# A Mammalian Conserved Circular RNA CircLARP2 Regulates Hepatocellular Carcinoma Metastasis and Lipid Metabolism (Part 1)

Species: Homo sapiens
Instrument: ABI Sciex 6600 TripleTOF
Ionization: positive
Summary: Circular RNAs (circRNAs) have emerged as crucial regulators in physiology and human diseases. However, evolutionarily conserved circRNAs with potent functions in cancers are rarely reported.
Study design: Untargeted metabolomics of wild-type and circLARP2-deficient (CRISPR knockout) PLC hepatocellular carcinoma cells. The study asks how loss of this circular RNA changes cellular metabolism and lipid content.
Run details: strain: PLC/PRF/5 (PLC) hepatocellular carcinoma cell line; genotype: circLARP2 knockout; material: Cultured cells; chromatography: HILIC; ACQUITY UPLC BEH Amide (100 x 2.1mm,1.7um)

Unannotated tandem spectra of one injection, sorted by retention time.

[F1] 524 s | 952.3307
>20%: 857.3700,857.4770,933.9427,949.2156,949.3238,949.4537,949.5100,949.5316,949.6442,949.7784,950.3199,950.5235

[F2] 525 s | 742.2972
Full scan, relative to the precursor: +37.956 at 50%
>20%: 104.1044,116.0675,184.0724,263.1329,263.1420,367.1315,367.1450,484.1082,559.3530,613.1584,725.2332,726.7288

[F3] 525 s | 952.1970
>20%: 952.1879 | <5%: 949.3021,949.4277,949.4840,949.5490,949.6269,949.6486,950.4932

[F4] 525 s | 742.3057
>20%: 742.3082 | 5-20%: 70.0658,72.0785,104.1014,263.1304,263.1532,367.1393,484.1016,484.1171,552.2630,613.1718,725.2742,736.3515,739.3632

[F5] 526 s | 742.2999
>20%: 742.3044 | <5%: 70.0611,104.1000,184.0665,184.0798,263.1190,528.1931,613.1614

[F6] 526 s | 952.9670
>20%: 952.9720 | <5%: 84.0444,260.1120,757.0015,854.9844,913.5104,949.6391,949.6607,949.7300,949.7733,949.8816,949.9812,950.0072,950.1371

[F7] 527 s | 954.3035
>20%: 954.2998 | <5%: 86.0921,104.0512,104.1043,854.8981,918.0434,935.8022,950.9688,951.2289,951.3112,951.4629,951.5670,951.6580,952.2260

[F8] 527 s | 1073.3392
>20%: 1073.3456 | <5%: 951.2635,954.0610,954.0871,954.1870,954.3215,954.3866,954.5125,954.6254,954.7469,974.9167,1019.4391,1069.7577,1070.1207

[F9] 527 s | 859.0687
>20%: 859.0693 | 5-20%: 260.1097 | <5%: 56.0477,72.0784,86.0921,102.0456,102.0541,104.0526,187.1449,261.1056,796.9828,819.2004,819.4377,819.4619

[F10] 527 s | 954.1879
>20%: 184.0703,858.7687,858.8634,858.9705,859.4483,935.9226,950.9948,951.1118,951.1595,951.2332,951.4326,951.4629,951.5280,952.1089

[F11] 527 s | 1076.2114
>20%: 1076.2202 | 5-20%: 953.9742,954.0654,954.1826,954.2824,954.4213,1072.6183 | <5%: 367.1312,954.5342,954.7296,1057.9738,1058.3668,1072.7334,1072.8530

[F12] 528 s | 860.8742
>20%: 860.8785 | <5%: 104.0527,104.0985,184.0760,243.0766,260.1052,373.1953,678.3710,679.0372,691.9103,821.8088,857.4804,858.3654,859.2507

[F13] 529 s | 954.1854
>20%: 954.1827 | <5%: 935.9314,951.0080,951.1120,951.1943,951.2203,951.3331,951.4544,951.9659,952.0700

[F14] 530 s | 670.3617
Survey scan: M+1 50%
>20%: 661.3688,661.8603,670.3687 | 5-20%: 72.0821,86.0935,175.1147,175.1296,184.0761,583.3135,583.8057,638.8438,647.8362,652.1354,661.8820

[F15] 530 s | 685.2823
>20%: 641.2719,641.3146,685.2842 | 5-20%: 263.1488,598.2424,607.2952,641.3431 | <5%: 70.0634,84.0457,176.0849,342.0190,430.0778,430.0894,598.2940

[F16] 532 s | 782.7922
>20%: 782.7944 | 5-20%: 104.0514,260.1057,781.2422 | <5%: 72.0798,86.0988,129.0977,149.0728,201.1205,226.0370,243.0835,686.1425,730.5150,732.9439

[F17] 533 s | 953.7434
>20%: 953.7328 | <5%: 780.7040,819.0569,838.4990,950.8751,950.9834,951.0874,951.1957,951.2737,951.3171

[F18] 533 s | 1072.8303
>20%: 1072.8319 | <5%: 1069.4929,1069.6171,1069.7228,1069.7549,1069.8652,1069.9525,1070.0077

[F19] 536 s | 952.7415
>20%: 952.7393 | <5%: 184.0706,367.1372,916.8872,916.9297,934.8025,943.5618,944.0582,944.1273,949.5539,949.7574,949.7878,949.8831,949.9913

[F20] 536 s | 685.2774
>20%: 263.1442,641.2827,685.2695 | 5-20%: 607.2883 | <5%: 70.0634,221.1222,246.1161,430.0720,564.2623,598.2493,624.2628,668.2493,683.1303,683.1707

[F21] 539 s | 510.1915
>20%: 104.1028,206.0545,263.1464,321.1541,510.1990 | 5-20%: 70.0611,84.0392,86.0921,104.1100,105.1075,146.9765,207.0542,207.0704,491.9400

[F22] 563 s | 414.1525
>20%: 46.0622,46.0680,56.0520,59.0613,70.0646,89.0601,102.0514,136.0658,146.9800,206.0465,246.0919,246.1073,248.0798,264.1025

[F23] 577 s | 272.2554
>20%: 57.0696,59.0569,86.0999,95.0865,100.0750,124.9921,157.0956,168.0085,184.0722,184.0874,230.1346

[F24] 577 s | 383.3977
>20%: 46.0660 | 5-20%: 164.9246

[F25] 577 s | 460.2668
>20%: 70.0622,119.0889,133.0858,135.0807,206.0464,286.0833,299.1276

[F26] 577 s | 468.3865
>20%: 89.0640,133.0826,146.9850,164.9318,177.1062,184.0760,206.0504,228.0311,239.1424,270.9098,283.1649,298.0324,347.9958,390.8434

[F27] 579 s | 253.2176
>20%: 57.0707,60.0557,95.0823,98.9870,99.0765,112.0812

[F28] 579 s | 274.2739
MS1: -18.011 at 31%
>20%: 41.0363,43.0516,44.0466,46.0641,57.0707,70.0610,71.0821,72.0462,106.0835,109.1021,130.0235,158.0251,176.1612,256.2644

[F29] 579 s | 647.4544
>20%: 647.4565 | 5-20%: 611.8534,629.8430,629.8782

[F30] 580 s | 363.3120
>20%: 88.0181,133.0923,280.8829

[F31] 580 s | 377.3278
>20%: 136.0591,165.1104

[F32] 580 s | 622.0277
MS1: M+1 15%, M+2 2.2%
>20%: 622.0311 | <5%: 168.9588,540.0007,540.0236,540.0333,558.0104,585.8203,620.0665

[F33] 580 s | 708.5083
>20%: 551.3054,568.0634,607.3881,607.4089,663.4296,663.4658,663.4911

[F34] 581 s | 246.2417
>20%: 41.0363,70.0658,82.0658,85.0328,88.0762,102.0840,102.0954,106.0836,117.1023,175.0906,175.1073,228.2265

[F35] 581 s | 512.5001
>20%: 89.0535,89.0641,133.0827,175.1185,177.1101,206.0546,256.2601,327.1960

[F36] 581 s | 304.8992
>20%: 124.9954,184.0723

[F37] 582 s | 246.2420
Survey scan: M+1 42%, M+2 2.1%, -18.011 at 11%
>20%: 43.0572,44.0523,46.0641,57.0676,70.0693,84.0882,88.0762,102.0840,102.0925,106.0952,160.0775,224.0321,224.2193,226.2312

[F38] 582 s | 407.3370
>20%: 89.0574,308.8641

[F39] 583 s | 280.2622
>20%: 101.0530,121.0228,149.0229,150.0298,202.0421

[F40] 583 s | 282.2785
>20%: 55.0559,79.0516,97.0935,102.0499,109.0993,203.0320

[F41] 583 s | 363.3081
>20%: 116.0554,280.8879

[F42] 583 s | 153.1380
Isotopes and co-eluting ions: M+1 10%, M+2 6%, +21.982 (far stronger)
>20%: 70.0658,96.0646

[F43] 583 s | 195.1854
>20%: 45.0342,45.0370,107.0541,135.0415

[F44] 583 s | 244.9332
>20%: 87.0452

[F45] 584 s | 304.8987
>20%: 116.0508

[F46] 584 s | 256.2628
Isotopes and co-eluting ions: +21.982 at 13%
>20%: 43.0553,57.0675,67.0581,69.0660,81.0708,88.0748,89.0600,95.0824,102.0910,109.1022,148.0825,219.9326,256.2667

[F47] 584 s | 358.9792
>20%: 116.0477,128.9490,184.0741,185.0592,185.0802,322.8940,340.9256,341.1046

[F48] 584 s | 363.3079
>20%: 89.0614,116.0462,133.0907,164.9336,280.8924,304.8883,326.8375

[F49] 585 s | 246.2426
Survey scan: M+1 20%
>20%: 88.0774,102.0924,106.0806,228.2304

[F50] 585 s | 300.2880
>20%: 133.0890

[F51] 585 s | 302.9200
>20%: 70.0645,98.0915,112.1095,242.9230

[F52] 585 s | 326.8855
>20%: 98.9828 | 5-20%: 77.0355,152.0588,153.0638,171.0823,215.0314,233.0298,251.0475

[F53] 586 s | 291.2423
>20%: 46.0669,88.0760,146.9814,206.0462,243.2472,245.1291,274.2178

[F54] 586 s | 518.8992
>20%: 482.8343,482.8930

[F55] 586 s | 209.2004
>20%: 152.1299,209.2030 | 5-20%: 43.0203,43.0544,80.0466,81.0720,95.0865,96.0660,109.0757,123.0454,138.0662,139.1216,150.0692,152.1247

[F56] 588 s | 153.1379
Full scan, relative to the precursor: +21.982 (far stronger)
>20%: 82.0518,83.0502,83.0604,95.0577,96.0660,153.1404

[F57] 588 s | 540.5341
>20%: 89.0587,133.0842,274.2715,283.0396,327.1779,419.0201,540.5365

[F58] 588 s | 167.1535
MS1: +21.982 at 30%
>20%: 41.0399,43.0194,67.0478,77.0380,79.0340,81.0733,95.0591,97.0713,109.0757,110.0848,110.0907,121.0877,123.0875,167.1572

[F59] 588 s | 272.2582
>20%: 55.0538,58.0622,71.0833,86.0556,93.0679,100.0679,104.0684,124.0748,140.0697,140.0996,149.0690,152.0658,230.1346,254.2416

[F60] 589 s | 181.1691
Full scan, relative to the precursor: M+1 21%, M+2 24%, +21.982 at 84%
>20%: 54.9840,69.0403,79.0578,83.0899,95.0522,96.0729,98.9745,123.0922,124.0952,137.1003,151.1160

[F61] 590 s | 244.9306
>20%: 46.0641,69.0672,87.0452,95.0810,97.1004,115.0402,121.9909,186.9085,217.0910

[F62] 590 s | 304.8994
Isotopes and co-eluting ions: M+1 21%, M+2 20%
>20%: 171.1229

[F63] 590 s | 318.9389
>20%: 248.0308

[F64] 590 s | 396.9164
>20%: 59.0655

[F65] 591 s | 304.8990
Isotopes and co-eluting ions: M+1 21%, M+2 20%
>20%: 69.0648,70.0716,84.0778,98.0971,112.0723,116.0492,142.9514,164.9353,244.9136

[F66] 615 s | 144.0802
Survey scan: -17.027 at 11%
>20%: 43.0157,55.0528,77.0368,83.0349,91.0524,115.0464,128.0507

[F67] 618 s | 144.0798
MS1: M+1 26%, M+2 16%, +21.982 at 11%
>20%: 77.0356,103.0561,144.0779 | 5-20%: 41.0390,45.0314,57.0336,57.0686,72.0785,91.0551,115.0539,116.0554,127.0556,128.0475,142.0626

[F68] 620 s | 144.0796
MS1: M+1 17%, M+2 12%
>20%: 41.0372,42.0324,43.0175,43.0516,46.0622,55.0517,57.0314,70.0645,77.0380,91.0549,115.0492,117.0626,128.0490,142.0724

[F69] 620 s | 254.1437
>20%: 43.0525,46.0641,58.0676,69.0706,69.0765,73.0288,81.0632,82.0619,83.0847,87.0413,88.0247,89.0626,95.0823,98.9870
